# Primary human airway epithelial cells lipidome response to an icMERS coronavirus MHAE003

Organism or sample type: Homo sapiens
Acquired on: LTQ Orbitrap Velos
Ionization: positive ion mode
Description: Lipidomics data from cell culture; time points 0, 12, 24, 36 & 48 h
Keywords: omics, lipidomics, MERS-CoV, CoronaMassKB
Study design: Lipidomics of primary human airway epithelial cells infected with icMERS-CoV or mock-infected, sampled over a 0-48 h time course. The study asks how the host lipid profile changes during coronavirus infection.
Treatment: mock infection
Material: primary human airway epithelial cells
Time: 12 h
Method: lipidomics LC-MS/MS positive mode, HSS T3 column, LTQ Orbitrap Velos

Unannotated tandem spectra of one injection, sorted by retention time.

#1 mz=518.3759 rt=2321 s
305.130 16
361.192 620
417.255 999
473.318 543

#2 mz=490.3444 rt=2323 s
151.134 21
179.205 44
220.214 21
235.077 22
307.362 23
349.434 23
391.698 42
393.345 32
418.782 25
435.440 110
446.528 40
454.257 23
473.526 999
474.552 145

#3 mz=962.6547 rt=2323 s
540.794 278
565.753 263
594.482 317
636.601 250
639.614 262
689.785 313
843.771 360
851.113 663
851.737 409
877.689 380
893.782 293
903.606 370
944.990 999
945.893 696

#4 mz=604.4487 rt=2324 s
132.104 999
473.497 214
490.747 63
519.561 118
541.704 147
542.828 55
544.670 94
546.733 120
548.646 140
559.649 185
568.923 66
585.795 142
586.733 365
587.579 172

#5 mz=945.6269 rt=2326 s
305.220 23
361.295 245
417.364 285
418.222 11
473.444 999
474.357 15

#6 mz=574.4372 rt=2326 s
462.754 89
473.452 192
474.518 475
475.486 400
476.547 182
515.475 138
517.611 185
518.686 384
519.597 269
529.662 115
530.706 185
539.816 112
556.606 307
557.675 999

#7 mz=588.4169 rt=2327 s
473.565 677
475.754 100
527.874 193
528.572 328
529.903 293
530.638 652
531.520 163
532.702 130
542.892 106
543.614 185
546.939 96
569.794 122
570.726 999
571.693 280

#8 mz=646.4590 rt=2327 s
174.199 952
175.005 46
473.521 60
533.546 60
534.578 41
540.667 65
541.738 88
548.865 92
559.840 33
586.617 68
590.695 51
627.243 34
628.636 999
629.566 195

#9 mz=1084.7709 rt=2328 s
227.281 373
255.288 999
256.127 25
271.326 15
299.337 33
359.424 39
387.413 41
487.479 21
515.563 30
531.514 26
575.574 16
841.837 35
1067.013 38
1067.991 224

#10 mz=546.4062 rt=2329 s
433.435 29
461.533 21
471.713 21
472.920 77
473.564 999
474.582 257
476.523 30
488.743 32
489.680 278
490.547 191
503.555 20
527.697 81
528.667 192
529.588 210

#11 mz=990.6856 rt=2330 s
637.828 235
731.642 268
749.710 264
790.927 376
830.376 313
852.219 227
879.199 340
898.737 197
902.066 200
903.813 436
906.013 999
929.856 227
955.971 382
973.670 816

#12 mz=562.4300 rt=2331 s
449.777 84
467.350 683
473.494 439
474.569 747
499.570 87
500.589 147
501.791 121
503.511 80
505.676 198
506.615 146
517.673 217
543.605 559
544.627 999
545.599 187

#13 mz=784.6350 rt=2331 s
184.129 42
417.384 134
448.398 26
472.478 33
473.523 999
474.299 35
599.809 51
601.821 20
643.805 34
686.761 32
724.718 33
725.870 129
766.796 60
767.841 64

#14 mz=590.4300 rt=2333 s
116.107 709
117.110 234
118.123 999
133.085 103
180.137 43
186.156 44
195.817 39
311.258 341
333.099 48
419.030 45
453.256 46

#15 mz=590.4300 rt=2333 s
280.318 667
311.378 166
473.566 101
475.407 99
478.586 108
530.590 238
532.698 192
533.999 140
535.026 102
545.600 167
572.070 305
572.709 825
573.642 999
574.684 236

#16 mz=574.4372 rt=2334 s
419.491 39
473.453 847
474.492 999
475.448 717
514.836 41
515.806 61
516.621 180
517.544 99
518.688 149
529.493 183
539.612 52
555.662 164
556.701 282
557.720 142

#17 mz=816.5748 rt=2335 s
184.139 63
482.410 24
631.807 638
675.051 27
675.941 37
702.700 206
703.838 40
704.791 33
729.792 23
780.842 53
782.917 242
798.807 999
799.831 123
808.421 25

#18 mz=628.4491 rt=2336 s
415.457 34
473.458 999
474.448 36
497.542 30
516.544 50
526.572 24
542.672 36
555.649 362
565.804 22
567.652 25
568.752 20
570.677 31
610.412 128
611.670 106

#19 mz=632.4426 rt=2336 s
104.107 245
140.962 161
142.122 999
151.046 147
160.133 459
164.873 136
184.073 728
190.203 141
207.996 231
287.861 144
425.400 216
520.419 176
527.355 182
545.355 914

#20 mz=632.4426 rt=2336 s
142.110 174
160.155 539
473.557 58
519.606 321
520.606 198
527.600 103
545.674 115
547.599 35
572.713 34
574.822 86
576.602 40
587.724 38
614.548 999
615.591 65

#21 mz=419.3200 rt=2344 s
95.086 40
109.102 43
111.117 28
121.101 22
123.117 67
135.080 31
137.132 27
149.023 289
151.148 20
305.130 32
306.133 118
307.136 150
362.196 341
363.199 999

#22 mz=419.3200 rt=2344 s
85.083 65
127.122 393
148.998 94
167.092 146
275.178 372
293.283 418
307.383 25
361.426 49
362.337 315
363.309 999
363.963 49
400.483 21
401.472 222
402.379 34

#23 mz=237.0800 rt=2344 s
116.968 519
134.979 79
152.989 23
195.036 999
237.083 139

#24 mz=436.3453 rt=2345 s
154.072 17
167.097 12
296.328 21
380.412 33
391.307 151
417.837 32
418.688 199
419.446 999
420.238 14

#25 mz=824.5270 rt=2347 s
184.101 243
227.285 140
255.286 118
639.804 214
711.945 179
712.912 396
737.729 230
739.581 208
764.686 236
765.745 999
781.832 373
790.834 129
806.755 868
807.827 200

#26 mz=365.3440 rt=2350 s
123.136 496
127.143 149
141.169 148
151.161 614
155.193 365
169.191 568
193.218 458
197.253 999
254.117 84
282.280 93
297.330 148
307.378 168
346.802 182
348.280 329

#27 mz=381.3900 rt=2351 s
268.300 18
280.300 11
309.327 999
332.331 48
349.358 800
352.358 77
381.385 143

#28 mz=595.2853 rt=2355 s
239.266 218
322.089 185
521.566 16
531.742 16
535.642 26
536.713 15
537.602 15
538.620 15
539.472 54
549.309 14
550.525 25
576.712 146
578.246 999
579.192 16

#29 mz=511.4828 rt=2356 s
140.173 956
183.193 30
213.238 684
214.027 30
455.442 999
464.743 25
466.664 178
476.668 72
478.668 599
479.690 48
483.567 26
492.761 50
495.604 96
503.099 24

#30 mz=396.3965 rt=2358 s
282.523 181
284.481 240
323.486 45
336.522 53
337.536 62
340.480 44
350.455 81
351.627 64
360.592 100
364.636 49
366.569 51
368.551 226
378.541 999
379.461 144

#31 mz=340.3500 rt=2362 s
109.138 498
111.120 762
114.100 489
123.161 601
136.124 493
142.184 591
149.153 745
150.074 547
164.208 999
170.220 700
178.226 598
219.271 435
234.272 808
240.296 997

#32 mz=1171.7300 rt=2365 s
645.526 359
851.728 566
943.648 311
959.558 293
1009.778 539
1034.714 312
1086.904 999
1111.963 911
1113.914 362
1127.958 375
1143.031 353
1145.421 285
1154.165 431
1154.870 295

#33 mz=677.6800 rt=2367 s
304.322 91
321.396 317
322.382 457
341.257 107
553.577 341
554.542 73
592.481 73
601.609 71
603.688 116
617.785 81
619.791 115
621.625 209
659.648 999
660.743 102

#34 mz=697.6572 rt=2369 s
577.721 171
578.821 148
599.761 999
603.569 133
613.700 138
623.832 141
637.840 548
638.622 507
639.717 296
641.509 240
651.908 188
665.774 156
679.720 965
680.609 494

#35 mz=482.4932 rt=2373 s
381.385 393
398.173 258
419.671 462
425.670 640
426.888 572
435.714 340
436.676 846
439.497 395
445.456 744
446.657 999
447.673 993
448.662 396
454.704 461
466.529 450

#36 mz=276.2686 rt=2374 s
138.084 197
154.148 123
163.069 73
169.212 243
179.100 207
181.040 113
183.802 79
199.206 139
206.229 126
206.985 222
232.152 220
241.063 999
248.233 127
260.187 138

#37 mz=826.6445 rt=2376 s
184.073 306
207.998 74
284.331 999
286.990 87
313.316 22
406.030 27
524.077 23
584.496 26
624.909 23
641.507 158
705.836 30
738.133 26

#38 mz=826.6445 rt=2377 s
433.487 90
489.428 999
490.466 66
641.647 401
685.657 71
696.689 85
714.887 131
728.680 63
739.743 129
749.660 77
763.859 69
767.773 182
768.917 64
808.780 332

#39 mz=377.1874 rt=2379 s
261.272 11
265.236 39
319.390 28
321.245 999
322.367 26

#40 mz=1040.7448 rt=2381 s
227.246 999
227.975 120
271.299 36
287.255 20
359.428 35
387.425 59
487.543 45
515.575 44
531.614 43
557.651 21
559.618 48
797.845 36
1023.420 101
1024.048 355

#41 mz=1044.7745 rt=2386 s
227.279 999
228.129 107
228.802 24
256.244 134
271.322 100
359.405 145
387.439 83
667.774 20
801.933 32
942.537 19
959.884 23
1020.522 21
1026.922 99
1028.108 286

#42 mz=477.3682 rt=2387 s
123.149 17
140.126 17
209.239 70
309.366 25
351.394 34
363.381 19
393.470 30
418.867 30
421.518 343
441.537 105
445.693 83
458.759 141
459.699 999
460.565 133

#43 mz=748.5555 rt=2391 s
184.103 67
199.156 22
227.224 999
227.838 85
255.284 41
443.545 12
487.527 17
607.661 14
688.717 21
690.633 11
730.757 174
731.730 718

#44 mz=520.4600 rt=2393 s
252.273 91
408.483 999
502.741 83

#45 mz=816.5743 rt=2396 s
184.137 94
631.809 408
662.707 97
675.772 59
702.750 38
704.807 42
742.744 23
757.906 25
764.819 25
780.770 194
782.765 449
798.796 999
799.848 73
816.579 184

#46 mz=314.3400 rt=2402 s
296.331 35
314.342 999

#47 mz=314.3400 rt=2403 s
76.038 195
137.969 159
200.205 146
201.248 156
206.264 188
215.808 911
239.300 480
266.151 97
270.337 999
273.733 553
286.291 548

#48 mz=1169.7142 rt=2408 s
846.647 520
864.545 479
897.981 540
1018.825 477
1038.990 430
1071.920 689
1082.907 692
1084.902 541
1109.993 425
1111.444 705
1133.733 442
1141.333 430
1152.297 999
1153.392 654

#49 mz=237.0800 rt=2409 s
98.097 10
116.968 915
134.979 103
152.989 31
195.036 999
237.083 50

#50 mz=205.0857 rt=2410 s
103.998 98
134.165 57
135.148 589
143.185 35
145.177 380
146.111 122
148.187 197
149.110 999
149.834 62
158.186 102
163.874 281
165.161 29
177.170 360
178.117 116

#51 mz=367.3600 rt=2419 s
97.124 140
137.158 131
143.160 89
181.221 81
185.197 111
191.241 129
195.108 146
213.253 166
254.160 91
283.338 395
307.333 173
311.361 733
331.403 999
339.420 324

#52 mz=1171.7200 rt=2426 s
439.394 339
565.402 297
607.395 430
682.719 359
881.552 329
988.986 438
1024.931 374
1033.143 301
1053.799 399
1060.178 303
1080.943 556
1114.234 314
1133.859 406
1154.171 999

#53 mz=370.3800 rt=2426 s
153.012 57
184.221 94
195.157 200
244.294 85
288.188 68
295.242 91
301.283 86
313.261 129
315.285 79
323.979 203
327.321 96
328.388 120
329.159 766
353.389 999

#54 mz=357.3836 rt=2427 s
115.083 323
133.046 120
175.223 160
203.225 127
247.311 202
269.224 167
272.250 78
285.302 156
287.313 112
313.365 999
322.314 76
325.401 73
340.395 562
348.961 103

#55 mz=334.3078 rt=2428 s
114.981 211
123.126 225
126.163 312
167.973 250
169.005 297
207.242 370
224.224 472
225.275 228
249.134 268
275.304 245
298.352 204
299.313 511
305.316 229
317.254 999

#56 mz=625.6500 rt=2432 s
315.284 461
343.398 101
370.202 114
509.656 128
512.682 104
551.615 149
565.584 315
566.615 103
567.602 302
569.504 662
580.589 167
589.667 101
607.590 999
608.459 307

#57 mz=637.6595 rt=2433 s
140.143 295
184.073 324
219.820 269
326.341 923
373.158 461
374.160 920
375.164 449
430.221 999
431.225 979
455.743 263
473.014 267
581.242 691
581.336 343
637.669 458

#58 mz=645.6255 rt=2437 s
166.990 81
174.827 91
312.322 82
366.041 83
490.386 150
491.385 250
532.382 141
533.386 999
542.449 206
573.470 137
589.346 118
598.511 718
608.289 81
630.484 246

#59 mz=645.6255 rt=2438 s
335.220 217
335.898 61
491.687 80
532.645 247
533.578 999
542.671 172
582.773 135
587.683 74
589.563 141
598.844 469
600.746 79
627.762 245
628.757 110
630.810 128

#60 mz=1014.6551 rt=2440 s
510.796 235
528.705 999
529.799 72
690.754 366
691.634 28
790.091 29
852.841 579
902.994 47
917.526 33
929.807 31
954.934 49
959.023 37
997.017 161
997.876 72

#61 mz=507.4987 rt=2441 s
225.168 148
363.440 204
381.459 169
451.440 623
460.927 399
461.693 277
463.698 273
465.741 225
471.673 973
477.497 245
479.548 207
490.587 749
498.961 999
499.719 505

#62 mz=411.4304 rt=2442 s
99.089 171
145.143 117
151.161 110
175.229 110
217.122 417
285.356 999
309.385 186
313.376 176
327.381 518
351.279 620
352.410 391
368.782 218
380.710 271

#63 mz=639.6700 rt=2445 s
328.407 999
329.267 51
454.246 76
495.789 39
507.659 55
515.506 105
527.539 41
565.459 123
576.537 54
579.719 195
581.581 81
583.532 224
621.687 350
622.581 87

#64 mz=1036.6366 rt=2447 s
874.864 999
875.844 258

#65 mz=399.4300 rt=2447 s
95.126 40
191.239 432
218.208 96
231.285 408
232.287 677
233.294 52
256.231 131
275.281 44
299.135 186
300.253 257
311.389 220
315.378 41
317.338 50
383.448 999

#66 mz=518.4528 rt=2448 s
203.106 16
219.137 6
251.198 40
264.268 110
273.148 13
277.213 11
361.191 7
363.323 59
364.325 11
389.338 10
405.320 31
406.328 205
502.422 7
518.453 999

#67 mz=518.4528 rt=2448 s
251.309 54
291.301 115
405.498 199
406.473 999
407.088 53
458.674 17
461.672 17
462.527 33
472.712 15
473.509 211
499.677 27
500.668 136
501.582 322
502.726 42

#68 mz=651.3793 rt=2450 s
184.073 169
185.077 30
483.193 111
511.225 18
539.255 999
595.317 545
651.381 116

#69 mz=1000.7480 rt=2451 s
133.086 18
227.200 991
255.231 999
271.227 10

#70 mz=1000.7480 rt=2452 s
227.259 678
228.290 12
255.279 999
256.105 33
271.207 50
299.322 50
343.327 13
359.398 51
387.334 61
403.448 11
607.461 12
757.820 21
982.829 36
984.061 130

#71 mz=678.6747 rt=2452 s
124.999 17
133.086 19
184.073 999
185.077 204
186.078 108
247.206 14
291.231 25

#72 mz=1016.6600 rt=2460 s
528.707 765
529.725 969
530.703 999
547.769 220
561.427 130
677.453 133
691.932 269
692.865 571
793.877 125
852.669 134
853.893 441
854.821 741
887.136 111
998.640 295

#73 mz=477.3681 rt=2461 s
151.097 126
253.298 92
361.337 89
393.395 102
413.823 92
417.501 223
421.503 999
430.733 115
432.801 115
435.654 104
441.661 279
445.653 188
449.658 98
460.561 729

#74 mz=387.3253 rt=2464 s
173.153 78
201.204 999
201.971 62
203.225 14
219.228 96
331.397 16
369.385 54

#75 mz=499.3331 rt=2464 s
387.208 124
443.271 999
499.334 175

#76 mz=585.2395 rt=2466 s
212.076 12
340.157 85
419.310 16
475.459 32
521.746 16
524.792 15
525.673 13
526.781 12
527.651 12
528.657 22
529.600 47
566.766 92
568.238 999
569.319 12

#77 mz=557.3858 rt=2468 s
105.047 27
109.101 42
123.080 55
123.116 44
133.085 43
149.059 36
206.843 28
295.146 161
363.173 54
389.188 44
419.228 29
445.250 999
501.312 836
538.553 59

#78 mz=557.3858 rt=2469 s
371.395 27
445.408 75
475.452 42
498.779 29
499.567 59
500.604 93
501.462 999
502.383 25
511.650 34
521.537 43
538.657 231
539.621 352
540.559 70
548.902 49

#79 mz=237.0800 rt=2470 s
98.096 12
116.968 944
134.978 108
152.989 31
195.036 999
237.083 62

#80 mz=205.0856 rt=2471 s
95.125 124
121.140 173
121.831 127
130.117 64
135.166 577
145.192 180
147.186 65
149.159 999
149.999 49
162.187 106
163.137 855
164.073 41
168.089 36
177.108 458

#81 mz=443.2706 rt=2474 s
331.357 30
357.443 14
387.349 999
388.241 33
397.447 12

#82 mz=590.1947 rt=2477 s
94.888 57
109.101 77
133.086 60
149.060 69
172.165 53
172.172 52
212.901 55
237.946 52
241.946 56
275.730 59
291.234 145
433.326 49
433.725 59
590.195 999

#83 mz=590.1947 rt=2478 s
505.567 97
527.539 76
529.850 202
530.588 123
531.705 161
532.778 158
545.605 66
553.637 76
554.615 82
558.716 109
571.629 711
572.627 843
573.550 999
582.167 57

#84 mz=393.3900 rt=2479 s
123.165 93
137.182 75
139.158 40
149.191 63
151.175 142
155.121 63
165.210 84
179.157 58
189.226 42
291.362 38
295.362 56
337.256 129
349.403 32
376.429 999

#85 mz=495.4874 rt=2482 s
138.132 91
211.268 272
411.660 99
417.426 125
432.391 120
434.945 115
435.684 233
439.415 999
462.675 179
463.658 119
465.697 98
467.566 159
476.692 468
480.714 179

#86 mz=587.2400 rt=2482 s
211.243 112
212.179 47
340.199 34
341.105 37
342.165 79
526.779 27
527.572 38
529.686 59
530.737 30
531.571 35
543.534 24
568.783 150
569.767 601
570.425 999

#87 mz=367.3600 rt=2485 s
125.157 27
165.204 20
191.147 22
223.242 21
227.270 62
241.266 75
255.287 80
265.319 48
269.314 96
283.349 154
307.376 43
311.275 126
349.426 999
350.355 74

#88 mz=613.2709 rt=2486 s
315.218 117
355.143 288
356.155 655
357.139 519
358.152 809
489.598 160
539.416 124
553.569 172
555.686 204
557.552 355
580.224 204
594.841 777
595.635 999
596.490 253

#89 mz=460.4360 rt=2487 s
113.086 196
131.081 999
132.023 32
139.160 32
146.151 47
167.181 32
205.254 29
397.338 40
400.290 37
404.263 112
418.414 25
425.519 25
442.535 251
443.525 107

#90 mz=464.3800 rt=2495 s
417.446 15
419.488 999
445.706 75
447.393 124

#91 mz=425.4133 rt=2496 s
170.094 24
257.287 69
295.237 38
337.403 22
362.700 22
366.448 24
368.787 25
369.412 228
371.777 24
383.662 72
396.723 56
397.664 131
407.485 999
408.500 312
